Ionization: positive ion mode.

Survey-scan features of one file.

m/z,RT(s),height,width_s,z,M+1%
146.168,41,1.3e2,4,-,-
638.837,43,3.7e2,4,-,-
641.831,43,3.3e2,4,-,-
639.837,43,2.9e2,4,-,-
151.037,43,1.5e2,4,1,20
214.912,43,1.3e2,3,-,-
555.824,43,1.1e2,3,-,-
527.841,43,1.1e2,3,-,-
613.827,43,1.1e2,4,-,-
524.871,43,8.6e1,4,-,-
110.002,43,8.0e2,3,-,-
223.982,43,5.6e2,4,-,-
182.958,43,4.9e2,4,-,-
254.933,43,4.2e2,4,1,28
640.837,43,4.1e2,4,-,-
671.788,43,4.1e2,4,-,-
669.790,43,3.8e2,4,-,-
670.788,43,3.5e2,4,-,-
413.861,43,2.7e2,5,-,-
382.907,43,2.6e2,4,-,-
672.782,43,2.5e2,3,-,-
225.983,43,2.5e2,5,-,-
700.739,43,2.2e2,3,1,67
224.986,43,2.1e2,4,-,-
384.907,43,2.1e2,4,-,-
184.958,43,2.0e2,4,1,17
673.777,43,2.0e2,4,1,52
643.818,43,1.8e2,3,-,-
231.921,43,1.6e2,5,-,-
268.938,43,1.6e2,4,-,-
444.808,43,1.5e2,4,1,47
202.969,43,1.5e2,4,-,-
201.970,43,1.4e2,3,-,-
414.865,43,1.4e2,4,-,-
215.911,43,1.0e2,4,-,-
481.825,43,8.3e1,4,-,-
612.848,43,7.8e1,4,-,-
285.888,43,7.8e1,5,-,-
416.850,43,7.7e1,3,-,-
213.910,44,4.7e2,4,-,-
140.962,44,4.1e2,4,-,-
200.969,44,3.8e2,5,-,-
111.012,44,3.7e2,5,-,-
642.826,44,2.5e2,4,-,-
114.992,44,1.9e2,5,1,15
112.972,44,1.7e2,5,-,-
128.023,44,1.5e2,6,-,-
415.860,44,1.4e2,4,-,-
244.862,44,1.1e2,4,-,-
410.898,44,9.3e1,4,-,-
441.853,44,9.2e1,3,-,-
526.869,44,8.8e1,4,-,-
556.825,44,8.7e1,4,-,-
269.941,44,8.4e1,4,-,-
112.009,44,3.5e2,5,-,-
183.962,44,1.7e2,4,-,-
299.891,44,1.7e2,4,-,-
383.910,44,1.4e2,5,-,-
270.939,44,1.0e2,5,-,-
351.803,46,6.2e2,2,-,-
458.744,47,3.6e2,3,-,-
190.912,47,1.1e2,3,-,-
208.881,47,4.5e2,4,-,-
274.865,47,2.4e2,3,-,-
382.746,47,2.0e2,2,-,-
634.608,47,1.9e2,3,-,-
528.716,47,9.1e1,3,-,-
290.835,48,2.4e3,3,-,-
206.878,48,1.5e3,3,-,-
122.926,48,1.1e3,3,-,-
292.835,48,8.1e2,3,-,-
542.697,48,4.0e2,3,-,-
632.608,48,2.8e2,3,-,-
464.703,48,2.4e2,3,-,-
124.927,48,2.1e2,4,-,-
364.774,48,1.6e2,2,-,-
808.473,48,1.5e2,2,-,-
294.833,48,9.3e1,3,-,-
886.448,48,8.7e1,3,-,-
112.900,49,8.4e2,2,-,-
208.969,49,5.0e2,2,-,-
204.866,49,4.3e2,3,-,-
114.898,49,4.2e2,2,-,-
185.030,50,9.6e2,3,-,-
175.119,50,2.4e2,3,-,-
296.055,50,1.7e2,3,-,-
171.017,50,1.3e2,2,-,-
105.116,50,1.2e2,2,-,-
134.049,51,8.5e1,3,-,-
130.047,51,6.0e2,3,-,-
174.893,51,1.6e2,4,-,-
102.059,51,1.5e2,3,-,-
252.968,51,9.1e1,3,-,-
131.056,51,8.3e1,3,-,-
148.057,52,6.1e2,3,-,-
104.075,52,1.9e2,2,-,-
214.056,52,9.7e1,3,-,-
147.076,52,3.9e2,4,-,-
219.022,52,2.7e2,5,-,-
455.089,53,8.8e2,3,-,-
138.056,54,3.0e2,2,-,-
148.061,55,4.6e2,5,-,-
263.008,55,3.7e2,11,-,-
490.148,55,4.7e2,4,-,-
116.072,55,3.8e2,2,-,-
276.108,55,3.4e2,3,-,-
489.165,55,2.8e2,5,-,-
161.093,55,1.6e2,4,-,-
432.152,55,9.6e1,4,-,-
543.094,56,1.6e3,3,1,19
348.051,56,1.1e3,3,-,-
325.097,56,5.9e2,3,-,-
705.131,56,5.3e2,2,-,-
276.110,56,3.9e2,3,-,-
127.041,56,3.0e2,3,-,-
343.109,56,2.6e2,3,-,-
145.052,56,1.9e2,3,-,-
123.058,56,1.7e2,2,-,-
1047.208,56,1.6e2,3,-,-
649.144,56,1.4e2,2,-,-
325.023,56,1.1e2,2,-,-
685.189,56,1.1e2,3,-,-
361.120,56,9.7e1,3,-,-
364.055,56,9.7e1,2,-,-
667.149,56,8.0e1,2,-,-
335.050,56,3.9e2,3,-,-
503.176,56,2.7e2,4,-,-
489.161,56,1.7e2,4,-,-
326.105,56,9.2e1,3,-,-
484.089,56,7.7e1,2,-,-
382.056,57,1.5e3,9,-,-
365.086,57,7.4e2,7,1,17
1065.223,57,2.5e2,4,1,44
1407.304,57,1.7e2,4,1,68
381.627,57,1.6e2,3,-,-
1749.378,57,9.3e1,3,1,132
1749.887,57,8.7e1,3,2,142
1579.340,57,8.4e1,3,-,-
382.295,57,8.2e1,4,-,-
174.076,57,8.0e1,3,-,-
643.128,57,7.7e1,3,-,-
381.042,57,3.8e3,12,-,-
383.058,57,1.2e3,9,-,-
723.141,57,6.4e2,3,1,30
460.176,57,3.8e2,3,-,-
476.135,57,1.4e2,3,-,-
381.523,57,9.6e1,5,-,-
738.099,57,7.9e1,4,1,65
118.090,58,2.0e2,4,-,-
1139.155,58,8.9e1,6,-,-
277.022,58,1.5e2,8,-,-
1201.136,58,8.9e1,7,1,60
859.054,59,1.9e2,8,-,-
797.069,59,1.6e2,8,-,-
799.061,59,9.5e1,4,-,-
242.983,59,2.8e2,4,-,-
516.977,59,1.8e2,9,1,23
623.020,59,1.1e2,4,-,-
384.065,60,1.4e2,6,-,-
543.097,72,1.1e2,6,-,-
263.011,76,9.1e1,5,-,-
118.090,79,2.0e2,3,-,-
219.096,79,1.6e2,2,-,-
348.048,80,1.4e3,3,-,-
349.058,80,3.1e2,3,-,-
484.088,80,2.7e2,2,-,-
161.093,80,1.5e2,2,-,-
277.020,80,1.4e2,4,-,-
136.065,80,9.8e1,3,-,-
150.059,85,1.9e2,6,-,-
133.035,85,1.2e2,6,-,-
242.984,90,1.6e2,5,-,-
169.013,90,1.1e2,6,-,-
438.955,92,1.0e2,6,-,-
129.022,93,1.5e2,7,-,-
139.005,93,1.5e2,6,-,-
393.967,93,1.4e2,4,-,-
130.053,99,1.2e2,14,-,-
337.074,100,1.2e2,6,1,27
165.053,107,4.8e2,11,-,-
123.046,107,4.5e2,6,1,13
643.126,108,6.9e2,3,1,29
322.069,108,6.3e2,3,1,16
322.575,108,1.9e2,3,1,15
514.096,108,1.6e2,3,-,-
330.047,108,1.3e2,5,-,-
332.120,109,3.1e2,3,-,-
113.039,110,1.0e2,4,-,-
147.047,112,8.5e1,6,-,-
613.115,113,9.4e2,4,1,26
307.064,113,7.3e2,3,2,31
182.077,113,6.2e2,6,1,19
484.089,113,2.5e2,3,-,-
136.077,113,2.3e2,5,1,13
308.072,113,1.9e2,4,-,-
307.573,113,1.8e2,6,-,-
101.028,113,1.6e2,5,-,-
346.042,113,1.3e2,4,-,-
269.152,113,8.4e1,3,-,-
170.047,115,8.8e1,4,-,-
